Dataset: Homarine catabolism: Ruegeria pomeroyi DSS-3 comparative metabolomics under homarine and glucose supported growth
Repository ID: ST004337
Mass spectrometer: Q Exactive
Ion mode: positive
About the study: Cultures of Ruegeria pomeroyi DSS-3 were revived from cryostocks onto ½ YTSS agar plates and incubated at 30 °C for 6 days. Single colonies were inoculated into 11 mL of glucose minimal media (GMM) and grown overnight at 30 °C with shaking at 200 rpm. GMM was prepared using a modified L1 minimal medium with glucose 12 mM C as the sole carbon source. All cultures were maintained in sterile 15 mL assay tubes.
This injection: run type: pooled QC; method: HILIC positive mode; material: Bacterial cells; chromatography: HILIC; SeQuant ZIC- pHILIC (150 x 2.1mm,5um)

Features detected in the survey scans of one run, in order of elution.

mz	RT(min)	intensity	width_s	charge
124.1121	2.24	2.9e4	3	-
86.0969	2.24	2.2e4	4	-
198.1123	2.24	2.0e4	5	-
150.0760	2.25	2.3e4	2	-
88.0398	2.25	2.3e4	3	-
155.0337	2.25	5.6e4	3	-
191.1105	2.25	4.7e4	24	-
156.1018	2.25	4.2e4	39	-
144.1018	2.25	3.0e4	8	-
222.1122	2.25	1.8e4	21	-
154.0861	2.25	6.0e4	5	-
206.1386	2.25	3.7e4	4	-
158.0810	2.25	2.8e4	6	-
244.2633	2.25	2.4e4	29	-
313.0890	2.25	1.8e4	3	-
445.1827	2.26	3.5e4	6	-
257.0628	2.26	2.9e4	5	-
82.0657	2.26	2.6e4	5	-
124.0869	2.26	6.0e4	5	-
144.0654	2.27	5.2e4	31	-
139.0177	2.27	3.3e4	24	-
315.3002	2.27	2.8e4	29	-
125.1073	2.27	3.6e4	262	-
119.0897	2.28	1.1e5	351	-
62.9824	2.28	1.8e4	57	-
128.9534	2.28	2.1e4	17	-
183.1014	2.29	2.0e4	12	-
124.0869	2.31	4.8e4	13	-
105.0742	2.31	1.0e5	221	-
106.0865	2.32	8.8e4	198	-
209.1017	2.33	7.8e4	7	-
225.2071	2.33	7.6e4	52	-
127.0727	2.34	5.0e4	148	-
226.1282	2.34	3.7e4	6	-
139.0501	2.35	4.1e4	7	-
121.0397	2.35	3.1e4	12	-
147.0803	2.35	2.3e4	28	-
321.1647	2.35	2.4e4	7	-
298.0966	2.36	6.2e4	23	1
193.0945	2.36	2.5e4	18	-
276.1075	2.37	1.2e5	10	-
125.0426	2.40	2.9e4	11	-
175.0963	2.42	2.0e4	30	-
154.0497	2.43	2.9e4	8	-
96.0447	2.43	7.1e4	8	-
170.9697	2.45	1.9e4	13	-
100.1124	2.46	1.1e5	7	-
91.0506	2.46	4.0e4	133	-
96.0448	2.51	1.1e5	7	1
95.0244	2.57	1.0e5	31	-
113.0460	2.57	2.1e4	152	-
201.2404	2.57	1.1e5	52	-
89.0714	2.58	4.4e4	19	-
100.1124	2.59	1.2e5	40	-
125.0709	2.63	3.4e4	41	-
100.0760	2.64	1.3e5	31	-
112.0508	2.64	3.1e4	194	-
133.0634	2.68	1.8e4	14	-
115.0693	2.72	2.0e4	17	-
102.0917	2.75	6.2e4	96	-
151.0913	2.76	2.5e4	20	-
107.0606	2.82	2.3e4	97	-
84.0642	2.86	7.3e4	24	-
97.0400	2.88	6.5e4	19	-
95.0244	2.89	1.0e5	5	-
168.0959	2.96	2.4e4	23	-
190.9571	3.02	9.6e4	36	-
167.0926	3.03	2.9e4	25	-
188.9575	3.05	1.1e5	36	-
95.0244	3.05	1.0e5	7	-
69.0454	3.05	7.3e4	15	-
81.0453	3.06	8.8e4	22	-
236.0726	3.07	2.1e4	29	-
162.0759	3.08	2.1e4	22	-
397.2693	3.09	1.8e4	12	-
175.0390	3.11	2.7e4	17	-
95.0244	3.12	9.8e4	3	-
131.0753	3.12	7.6e4	14	-
133.0634	3.16	1.8e4	62	-
216.0662	3.17	2.1e4	20	-
300.1690	3.19	1.8e4	18	-
139.0501	3.20	3.1e4	51	-
100.1124	3.23	1.1e5	95	-
170.0778	3.37	4.7e4	20	-
140.0816	3.39	2.1e4	23	-
154.0769	3.39	5.6e4	19	-
168.0654	3.41	2.4e4	19	-
125.0426	3.42	2.6e4	24	-
154.0497	3.43	2.1e4	24	-
69.0454	3.43	2.0e4	2	-
95.0244	3.45	1.0e5	40	-
172.0874	3.45	9.3e4	18	1
152.0674	3.46	3.2e4	16	-
125.0789	3.47	2.3e4	15	-
97.0843	3.47	2.0e4	25	-
170.1000	3.48	2.5e4	25	-
160.0603	3.48	3.0e4	26	-
154.0800	3.49	5.1e4	22	-
172.0906	3.55	7.5e4	22	-
209.1018	3.57	2.2e4	22	-
276.1075	3.64	5.2e4	25	-
134.0600	3.65	3.9e4	14	-
124.0757	3.68	2.1e4	18	-
173.0999	3.71	2.8e4	14	-
141.0657	3.72	6.4e4	18	-
81.0453	3.80	8.8e4	27	-
252.1088	3.82	8.3e4	29	-
86.0605	3.82	1.4e5	71	-
569.2994	3.86	1.3e5	1	-
97.0764	3.86	1.2e5	1	-
103.0869	3.86	1.1e5	1	-
111.0919	3.86	1.1e5	1	-
85.0765	3.86	9.4e4	1	-
98.0716	3.86	9.3e4	1	-
126.1026	3.86	8.8e4	1	-
117.0660	3.86	6.9e4	1	-
89.0714	3.86	6.5e4	1	-
102.0665	3.86	5.9e4	1	-
113.0711	3.86	5.7e4	1	-
117.1024	3.86	5.6e4	1	-
99.0556	3.86	5.4e4	2	-
115.0868	3.86	4.5e4	2	-
127.0866	3.86	4.5e4	1	-
76.0763	3.86	4.0e4	1	-
129.1023	3.86	3.9e4	2	-
99.0920	3.86	3.7e4	1	-
114.0663	3.86	3.6e4	2	-
140.0817	3.86	3.3e4	1	-
73.0767	3.86	3.2e4	2	-
126.0663	3.86	3.0e4	2	-
119.0823	3.86	2.9e4	2	-
128.0818	3.86	2.8e4	2	-
129.0659	3.86	2.5e4	1	-
122.0715	3.86	2.4e4	2	-
100.0509	3.86	2.3e4	1	-
143.0814	3.86	2.3e4	2	-
145.0970	3.86	2.2e4	1	-
156.1130	3.86	2.0e4	2	-
116.0707	3.86	7.7e4	23	-
61.0403	3.94	8.8e4	46	-
396.9156	3.94	1.7e4	23	-
194.0671	3.99	1.3e5	19	-
128.1069	4.03	2.9e4	50	-
100.0760	4.06	1.3e5	295	-
256.2631	4.07	2.7e4	201	-
228.2320	4.08	9.3e4	24	-
244.2633	4.08	2.4e4	51	-
150.1124	4.08	6.3e4	8	1
120.0808	4.10	5.7e4	13	-
180.1208	4.11	9.3e4	7	-
132.0776	4.11	3.4e4	5	-
95.0244	4.11	1.1e5	20	-
163.0944	4.11	2.7e4	7	-
150.0881	4.11	2.2e4	6	-
161.1283	4.11	6.7e4	6	-
163.1167	4.11	1.9e4	6	-
230.2476	4.13	5.9e4	51	1
132.0443	4.13	2.7e4	7	-
136.1060	4.13	2.1e4	6	-
182.1341	4.14	2.8e4	7	-
145.1779	4.14	2.3e4	10	-
69.0454	4.16	1.9e4	1	-
85.0765	4.16	4.8e4	1	-
150.0774	4.17	3.1e4	18	-
315.3003	4.22	2.8e4	49	-
133.0634	4.34	1.7e4	30	-
319.0543	4.43	1.9e4	33	-
135.0964	4.44	1.1e5	15	-
95.0244	4.44	1.0e5	5	-
107.9670	4.45	5.8e4	33	-
181.1018	4.45	7.1e4	34	-
165.0734	4.45	2.5e4	37	-
179.0862	4.46	1.8e4	24	-
162.0759	4.48	3.1e4	43	-
135.0964	4.52	1.1e5	2	-
136.1028	4.55	2.0e4	27	-
95.0244	4.58	1.1e5	11	-
405.1345	4.59	3.3e4	30	-
134.0901	4.59	2.8e4	33	-
115.0868	4.59	2.9e4	15	-
135.0964	4.62	1.2e5	21	-
69.0454	4.67	2.1e4	3	-
112.0620	4.69	2.7e4	19	-
95.0244	4.70	1.0e5	2	-
167.0834	4.73	5.3e4	43	-
128.1310	4.74	2.6e4	17	-
86.0605	4.78	1.4e5	16	-
124.0869	4.78	2.7e4	12	-
69.0454	4.79	2.1e4	5	-
170.0595	4.80	2.4e4	17	-
212.0782	4.80	3.8e4	22	-
133.0634	4.82	1.8e4	28	-
95.0608	4.84	1.3e5	215	-
202.1800	4.84	1.2e5	1	-
176.1392	4.84	1.2e5	1	-
99.0920	4.84	1.1e5	2	-
76.0763	4.84	1.1e5	1	-
113.1075	4.84	1.1e5	1	-
140.0817	4.84	9.5e4	1	-
112.0871	4.84	9.0e4	1	-
124.0870	4.84	8.8e4	1	-
114.0663	4.84	8.4e4	1	-
128.0818	4.84	8.0e4	2	-
126.0663	4.84	7.8e4	1	-
145.0971	4.84	7.0e4	2	-
100.0509	4.84	6.8e4	1	-
88.0510	4.84	4.5e4	1	-
129.0659	4.84	4.3e4	1	-
138.0661	4.84	4.2e4	2	-
109.0763	4.84	4.1e4	1	-
84.0561	4.84	4.0e4	2	-
105.0668	4.84	3.9e4	2	-
143.0814	4.84	3.9e4	2	-
169.1083	4.84	3.4e4	3	-
122.0713	4.84	3.3e4	2	-
110.0715	4.84	3.2e4	2	-
127.0736	4.84	3.1e4	2	-
170.1286	4.84	3.1e4	2	-
125.0822	4.84	2.8e4	2	-
130.0611	4.84	2.6e4	3	-
100.0396	4.84	2.5e4	40	-
157.0971	4.84	2.1e4	2	-
159.0763	4.84	2.1e4	1	-
86.0605	4.88	1.2e5	1	-
479.1914	4.89	1.9e4	22	-
100.1124	4.90	9.4e4	10	-
265.1040	4.90	1.9e4	25	-
273.0888	4.92	7.9e4	29	1
270.1091	4.92	6.2e4	29	-
86.0605	4.92	1.3e5	7	-
269.1009	4.92	6.9e4	28	-
84.0642	4.95	7.8e4	113	-
134.1175	4.96	3.1e4	24	-
152.0704	4.96	5.3e4	27	-
119.0353	4.96	1.9e4	22	-
100.1124	4.97	8.8e4	34	-
84.0642	4.97	8.0e4	20	-
69.0454	4.98	2.2e4	4	-
257.1128	4.99	2.3e4	25	-
85.0514	5.00	1.8e4	15	-
137.0650	5.03	9.2e4	23	-
60.0451	5.04	1.1e5	23	-
135.0965	5.04	4.7e4	7	-
95.0244	5.06	1.1e5	33	-
141.0468	5.09	3.3e4	25	-
128.1310	5.10	5.0e4	13	-
137.0587	5.10	3.4e4	22	-
69.0454	5.11	2.1e4	1	-
133.0634	5.14	1.8e4	19	-
128.1310	5.14	5.8e4	2	-
149.0596	5.19	2.1e4	33	-
121.0842	5.30	6.7e4	30	-
133.0634	5.33	2.1e4	8	-
103.0545	5.35	6.1e4	29	-
127.1248	5.35	3.2e4	28	-
173.1301	5.46	3.0e4	23	-
143.0834	5.46	5.1e4	4	-
127.0736	5.46	3.4e4	2	-
128.1310	5.48	1.3e5	30	-
139.0977	5.49	3.5e4	19	-
91.0507	5.50	2.6e4	34	-
98.0905	5.51	2.0e4	4	-
114.0664	5.52	3.5e4	24	-
97.0843	5.53	7.0e4	4	-
110.0603	5.55	4.1e4	24	-
186.2215	5.56	2.2e4	35	-
98.0905	5.57	3.0e4	2	-
148.0969	5.57	2.7e4	4	-
383.3990	5.59	2.3e4	10	-
84.0579	5.62	1.8e4	31	-
361.1962	5.64	1.8e4	4	-
119.0685	5.65	2.5e4	3	-
64.0165	5.66	4.1e4	14	-
90.0554	5.66	3.8e4	24	-
140.9852	5.67	1.8e4	3	-
179.1257	5.68	2.4e4	79	-
148.0969	5.68	3.9e4	6	-
141.5100	5.69	2.2e4	3	-
141.1617	5.70	2.9e4	3	-
396.9155	5.71	1.9e4	8	-
119.0686	5.71	3.5e4	6	-
329.2793	5.72	2.4e4	16	-
160.0967	5.72	1.9e4	4	-
78.0344	5.72	1.9e4	5	-
134.0965	5.73	1.9e4	4	-
139.0974	5.73	1.8e4	2	-
140.1432	5.74	7.3e4	27	-
141.5096	5.75	2.9e4	4	-
85.0765	5.75	9.1e4	1	-
125.0820	5.75	2.1e4	7	-
96.0765	5.76	2.9e4	5	-
396.3940	5.76	1.9e4	7	-
154.1338	5.76	2.6e4	14	-
166.0721	5.76	3.0e4	18	-
282.1909	5.77	1.8e4	3	-
119.0686	5.77	3.5e4	5	-
288.2893	5.77	2.4e4	11	-
493.3262	5.77	2.2e4	6	-
165.1467	5.77	2.1e4	7	-
552.8695	5.78	1.9e4	2	-
259.1472	5.78	2.3e4	13	-
80.0500	5.79	4.1e4	9	-
145.9851	5.79	2.2e4	17	-
680.4790	5.80	2.0e4	16	-
65.0267	5.80	1.8e4	19	-
81.0453	5.80	1.1e5	122	-
154.1338	5.80	2.4e4	2	-
140.9171	5.80	2.2e4	6	-
141.2290	5.80	1.8e4	3	-
60.0644	5.80	1.4e5	48	-
130.0501	5.80	2.1e4	7	-
340.2675	5.80	2.0e4	4	-
171.1378	5.80	2.0e4	61	-
140.0107	5.80	1.8e4	16	-
141.5098	5.81	4.9e4	2	-
141.1615	5.81	4.5e4	2	-
400.8869	5.81	2.9e4	17	-
475.2967	5.81	2.0e4	3	-
97.0651	5.81	1.9e4	10	-
89.0602	5.81	1.9e4	4	-
537.1653	5.82	2.2e4	10	-
140.9846	5.82	3.5e4	2	-
474.8928	5.82	2.1e4	8	-
141.5100	5.82	3.4e4	2	-
113.1075	5.83	2.4e4	5	-
134.0965	5.83	1.8e4	3	-
189.1385	5.83	2.1e4	3	-
170.0595	5.84	3.0e4	21	-
79.0416	5.84	2.3e4	23	-
126.0914	5.84	2.0e4	13	-
114.0664	5.84	1.9e4	3	-
400.2434	5.84	1.8e4	4	-
105.0450	5.84	4.6e4	220	-
277.0945	5.84	2.7e4	5	-
139.0179	5.84	2.7e4	17	-
226.9870	5.84	2.1e4	5	-
137.0457	5.85	3.0e4	12	-
69.0454	5.85	2.9e4	24	-
133.0634	5.85	2.6e4	9	-
112.0872	5.85	2.5e4	9	-
228.2319	5.86	2.2e4	2	-
162.1278	5.86	2.2e4	2	-
96.0812	5.86	2.9e4	5	-
141.5099	5.86	5.5e4	7	-
147.0801	5.86	2.4e4	17	-
84.0578	5.86	2.1e4	9	-
93.0451	5.87	2.4e4	143	-
234.1850	5.87	2.3e4	167	-
144.1383	5.87	2.2e4	2	-
469.9375	5.87	1.8e4	24	-
128.1070	5.88	1.9e4	3	-
391.9601	5.88	2.8e4	9	-
112.1123	5.88	2.2e4	10	-
232.1193	5.88	2.1e4	2	-
158.1541	5.88	2.0e4	2	-
130.0502	5.89	2.1e4	4	-
229.1988	5.89	2.5e4	8	-
79.0410	5.89	2.1e4	12	-
175.1228	5.90	6.4e4	281	-
179.1623	5.90	2.9e4	11	-
105.0427	5.90	2.7e4	3	-
319.0539	5.90	1.9e4	2	-
88.0510	5.90	1.9e4	3	-
392.2868	5.91	2.4e4	3	-
193.1336	5.91	2.1e4	3	-
140.9172	5.91	3.0e4	5	-
76.0763	5.91	2.1e4	3	-
236.0729	5.91	2.0e4	2	-
136.0218	5.92	2.9e4	8	-
97.0510	5.92	2.4e4	3	-
96.0810	5.92	2.1e4	2	-
313.1430	5.92	3.4e4	75	-
336.3257	5.92	2.5e4	21	-
142.0482	5.92	2.5e4	2	-
103.0868	5.93	2.9e4	8	-
86.0969	5.93	2.3e4	10	-
141.1612	5.93	7.9e4	6	-
105.0447	5.93	4.7e4	2	-
78.0344	5.93	3.8e4	9	-
226.1798	5.93	3.7e4	4	-
80.0500	5.93	3.6e4	3	-
152.0567	5.93	3.3e4	12	-
313.1750	5.93	2.9e4	7	-
537.1654	5.93	1.8e4	3	-
141.1625	5.93	1.1e5	5	-
120.0809	5.93	6.8e4	8	-
60.0581	5.93	5.2e4	46	-
320.1696	5.93	2.5e4	5	-
186.2213	5.93	2.4e4	10	-
185.1112	5.93	1.8e4	3	-
81.0452	5.94	9.8e4	7	-
104.1073	5.94	3.3e4	7	-
139.0179	5.94	2.7e4	2	-
95.0697	5.94	1.9e4	8	-
493.3265	5.94	1.8e4	5	-
235.0802	5.94	3.1e4	16	-
384.3578	5.94	3.0e4	19	-
179.1258	5.94	2.8e4	8	-
66.0345	5.94	2.7e4	27	-
198.1277	5.94	2.5e4	6	-
